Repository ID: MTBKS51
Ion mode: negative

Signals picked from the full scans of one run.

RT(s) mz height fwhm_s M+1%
702 169.884 4.1e0 3 -
703 102.946 2.3e1 4 -
703 173.871 1.5e1 10 -
703 187.852 1.4e1 7 -
703 183.013 9.5e0 4 -
703 183.867 4.1e0 5 -
703 123.909 4.1e0 5 -
704 162.841 1.7e1 2 -
704 174.872 1.7e1 4 -
704 134.897 3.1e1 3 -
704 199.848 2.0e1 5 -
704 208.827 7.1e0 6 -
705 117.929 4.2e1 47 -
705 197.809 1.4e1 9 -
705 178.980 1.0e1 5 -
705 128.933 5.1e0 3 -
706 162.980 1.1e1 3 -
706 180.856 5.1e0 4 -
706 118.931 1.0e1 3 -
707 160.848 1.9e1 5 -
707 157.869 5.6e0 4 -
708 125.877 2.3e1 5 -
708 146.941 1.4e1 4 -
708 101.949 4.3e0 4 -
708 206.821 6.1e0 4 -
708 122.892 6.0e0 7 -
709 103.923 1.1e1 8 -
709 134.987 9.1e0 2 -
709 190.928 5.5e0 2 -
709 791.471 3.0e0 4 -
709 199.857 2.3e1 4 -
709 172.869 1.4e1 7 -
709 170.834 1.3e1 3 -
709 206.972 1.2e1 6 -
709 183.853 4.8e0 7 -
710 699.379 8.1e0 5 -
710 118.994 6.1e0 7 -
710 197.855 7.1e0 5 -
711 956.458 3.0e0 5 -
711 134.897 3.5e1 4 -
711 195.806 9.1e0 5 -
711 134.990 6.1e0 9 -
711 126.931 5.7e0 6 -
712 145.930 1.2e1 5 -
712 218.870 1.0e1 4 -
712 136.896 1.9e1 5 -
712 272.801 1.2e1 5 -
712 153.874 8.1e0 8 -
712 234.821 6.1e0 3 -
713 144.924 1.8e1 4 -
714 134.893 3.2e1 5 -
714 137.011 2.8e1 12 -
714 114.937 2.3e1 6 -
714 653.365 9.1e0 6 -
715 127.872 1.8e1 10 17
715 183.863 8.1e0 5 -
716 101.934 1.1e1 6 -
716 160.844 2.3e1 4 -
717 188.862 4.1e0 5 -
717 162.836 1.2e1 5 -
718 103.921 1.5e1 3 -
718 288.778 5.1e0 4 -
719 819.446 2.8e1 6 43
719 311.177 1.3e1 4 -
719 170.839 1.2e1 6 -
720 153.868 8.1e0 4 -
720 160.848 1.9e1 5 -
720 122.894 7.1e0 5 -
720 129.928 6.1e0 4 -
721 265.151 1.8e1 5 -
721 159.875 1.0e1 5 -
722 168.837 1.1e1 5 -
722 128.930 6.8e0 8 -
722 117.928 4.0e1 40 -
722 125.875 2.5e1 11 -
722 172.829 1.3e1 5 -
723 178.977 1.2e1 5 -
724 137.008 2.9e1 6 -
725 101.938 1.1e1 5 -
725 127.871 1.7e1 10 -
725 172.824 8.8e0 6 -
725 118.897 5.1e0 7 -
726 184.862 6.1e0 7 -
727 819.458 2.1e1 6 -
727 103.918 1.0e1 6 -
727 198.870 7.1e0 5 -
727 199.801 5.3e0 4 -
727 317.779 3.0e0 3 -
728 144.918 1.3e1 4 -
728 103.924 5.5e0 5 -
728 195.819 9.3e0 3 -
729 405.273 2.3e1 4 -
729 128.930 5.1e0 4 -
730 146.944 1.2e1 4 -
730 137.009 2.6e1 4 -
730 171.878 7.1e0 4 -
731 125.930 2.5e1 11 -
731 168.840 1.2e1 7 -
731 112.987 9.1e0 5 -
731 309.180 8.1e0 4 -
732 199.797 8.1e0 6 -
732 159.870 6.1e0 5 -
733 405.263 1.9e1 6 -
733 811.458 6.1e0 4 -
733 153.875 6.1e0 3 -
733 137.012 2.4e1 7 -
733 144.923 1.9e1 9 -
733 174.869 1.3e1 4 -
733 145.931 1.0e1 6 -
733 103.921 1.0e1 3 -
733 175.872 5.1e0 4 -
734 183.017 9.1e0 5 -
734 120.901 6.1e0 3 -
734 118.994 1.0e1 10 -
734 183.853 6.1e0 5 -
735 485.289 2.0e1 3 -
735 118.926 1.2e1 4 -
735 162.981 1.1e1 5 -
735 102.948 3.1e1 17 -
735 216.859 1.7e1 5 -
735 112.983 9.1e0 5 -
735 985.530 6.1e0 4 -
736 819.444 1.9e1 6 -
736 146.939 1.0e1 5 -
736 118.932 1.1e1 11 -
737 114.936 2.0e1 9 -
737 118.904 5.8e0 4 -
737 125.877 2.3e1 13 -
737 197.809 9.1e0 2 -
737 157.868 7.1e0 5 -
738 200.854 1.5e1 6 -
738 162.987 1.2e1 5 -
738 112.987 9.8e0 7 -
738 145.934 6.1e0 6 -
738 134.893 3.3e1 11 -
738 985.564 1.0e1 6 -
738 167.866 6.1e0 5 -
739 270.857 3.0e0 5 -
740 137.007 2.0e1 8 -
740 821.455 5.1e0 4 -
740 175.870 4.1e0 3 -
740 309.180 1.0e1 4 -
740 153.869 6.1e0 6 -
741 103.919 1.0e1 5 -
741 113.932 9.1e0 5 -
741 199.802 5.1e0 5 -
741 219.853 4.1e0 3 -
742 125.927 2.2e1 10 -
742 127.868 2.0e1 7 -
742 841.471 7.1e0 4 -
742 274.787 6.1e0 3 -
742 163.862 5.1e0 5 -
742 809.478 6.1e0 5 -
743 199.850 2.3e1 11 -
743 164.831 4.1e0 7 -
743 819.442 1.9e1 4 -
743 160.843 1.5e1 8 -
743 325.184 9.1e0 9 -
744 144.926 1.5e1 8 -
744 128.929 8.1e0 3 -
744 153.864 5.1e0 3 -
745 125.873 2.8e1 6 -
745 795.459 9.1e0 5 -
745 485.284 2.1e1 11 -
745 157.865 5.1e0 6 -
746 170.832 1.4e1 3 -
746 819.453 2.1e1 3 -
746 172.836 1.2e1 7 -
746 217.859 7.6e0 3 -
747 162.842 1.3e1 4 -
747 112.982 9.1e0 6 -
747 293.183 8.1e0 6 -
747 102.950 2.6e1 7 -
747 160.852 1.7e1 5 -
747 174.869 1.4e1 5 -
747 118.994 7.1e0 3 -
747 197.850 6.8e0 3 -
748 206.977 1.1e1 8 -
748 162.991 7.7e0 5 -
748 101.933 1.1e1 2 -
749 117.925 3.8e1 7 -
749 170.835 1.6e1 12 -
749 216.849 1.5e1 3 -
750 114.934 2.0e1 8 -
750 161.870 9.0e0 5 -
750 155.860 6.1e0 2 -
750 195.814 9.1e0 4 -
751 102.946 2.2e1 4 -
751 172.866 1.8e1 5 -
751 113.928 1.2e1 5 -
751 270.861 1.1e1 4 -
751 157.861 6.1e0 4 -
751 405.276 2.6e1 9 -
752 134.893 3.5e1 5 -
752 153.875 6.5e0 7 -
752 112.986 1.0e1 4 -
753 183.017 1.6e1 4 -
753 142.943 7.1e0 2 -
754 144.919 1.8e1 4 -
754 272.792 1.7e1 4 -
